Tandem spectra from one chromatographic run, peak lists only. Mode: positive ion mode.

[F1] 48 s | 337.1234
{"data": {"335.233": 73.08,"316.048": 73.08,"244.003": 76.92,"197.083": 96.15,"192.067": 84.62,"139.045": 100.00}}

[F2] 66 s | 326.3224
{"data": {"317.311": 4.92,"304.294": 8.20,"303.289": 13.59,"293.243": 7.26,"287.283": 7.03,"286.278": 13.11,"285.279": 100.00,"284.870": 5.39,"268.270": 4.92,"267.272": 9.60,"265.245": 5.62,"252.021": 5.62,"215.030": 4.92,"153.127": 6.09,"151.153": 10.54,"149.129": 5.62,"143.106": 10.30,"139.108": 4.45,"125.096": 4.45,"121.102": 5.15,"115.081": 5.15,"109.100": 5.86,"97.097": 5.15}}

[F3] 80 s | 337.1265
{"data": {"335.187": 64.98,"303.311": 100.00,"275.117": 100.00,"216.751": 100.00}}

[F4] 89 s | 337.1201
{"data": {"215.036": 65.51,"149.980": 65.51,"134.030": 75.88,"119.084": 100.00}}

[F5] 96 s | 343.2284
{"data": {"341.267": 4.08,"327.197": 4.99,"184.104": 24.72,"183.099": 100.00,"183.052": 4.53,"165.077": 4.76,"164.077": 4.08,"163.076": 28.12,"159.031": 5.44,"105.034": 19.96}}

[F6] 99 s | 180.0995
{"data": {"180.099": 88.67,"171.081": 41.50,"163.131": 35.84,"155.047": 47.17,"152.810": 54.74,"150.021": 35.84,"145.960": 37.74,"143.103": 66.02,"141.955": 67.92,"140.948": 41.50,"137.076": 37.74,"125.097": 39.62,"123.044": 35.84,"105.032": 43.41,"97.971": 100.00}}

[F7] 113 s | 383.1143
{"data": {"381.117": 26.41,"349.120": 50.97,"343.018": 39.65,"300.123": 35.85,"266.068": 37.75,"256.983": 43.41,"239.051": 35.85,"226.111": 39.65,"225.112": 100.00,"221.075": 37.75,"221.040": 32.09,"211.021": 39.65,"197.073": 37.75,"187.069": 43.41,"185.051": 45.31,"183.106": 43.41,"181.079": 41.51,"119.915": 41.51,"94.954": 35.85}}

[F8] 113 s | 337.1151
{"data": {"268.963": 34.92,"226.234": 31.74,"181.087": 100.00,"105.031": 31.74,"95.959": 44.43}}

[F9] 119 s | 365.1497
{"data": {"326.013": 35.01,"317.085": 57.53,"305.096": 50.00,"287.043": 52.52,"221.076": 55.00,"205.084": 100.00,"181.054": 50.00,"174.128": 52.52,"147.043": 70.02,"122.036": 47.52}}

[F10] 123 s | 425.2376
{"data": {"335.095": 6.30,"321.080": 5.88,"313.076": 4.41,"293.093": 6.93,"292.089": 26.27,"291.086": 100.00,"271.085": 4.83,"235.050": 5.67,"227.094": 4.62,"225.108": 42.02,"224.100": 13.44,"223.092": 44.12,"219.075": 5.04,"213.108": 4.41,"207.100": 7.78,"207.059": 5.04,"177.050": 4.62,"168.090": 4.41,"165.056": 11.98,"161.065": 7.56,"147.043": 8.83,"139.039": 45.58,"124.047": 5.88,"123.042": 23.54,"119.052": 4.62,"111.043": 8.83,"105.032": 4.62,"91.066": 4.83}}

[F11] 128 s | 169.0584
{"data": {"155.030": 5.75,"152.044": 12.60,"151.079": 7.40,"151.036": 6.58,"150.046": 6.85,"149.117": 6.30,"148.024": 7.67,"144.968": 6.85,"141.054": 100.00,"127.041": 5.75,"126.032": 29.58,"125.059": 18.62,"124.051": 5.21,"121.049": 6.58,"117.963": 5.21,"116.929": 5.75,"113.057": 5.21,"111.047": 10.41,"111.007": 32.60,"110.976": 5.48,"110.067": 6.30,"110.032": 6.03,"109.064": 13.15,"109.028": 5.75,"108.016": 6.58,"98.069": 5.48,"98.036": 6.03,"96.025": 6.30}}

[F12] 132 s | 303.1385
{"data": {"273.113": 6.75,"181.063": 4.70,"152.062": 5.55,"139.065": 4.02,"138.062": 12.13,"137.059": 100.00,"122.035": 18.54,"94.043": 6.67}}

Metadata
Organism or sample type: Homo sapiens
Acquired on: maXis
Study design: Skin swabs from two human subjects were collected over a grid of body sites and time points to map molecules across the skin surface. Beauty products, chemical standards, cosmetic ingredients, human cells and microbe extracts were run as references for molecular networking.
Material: skin swab
Project: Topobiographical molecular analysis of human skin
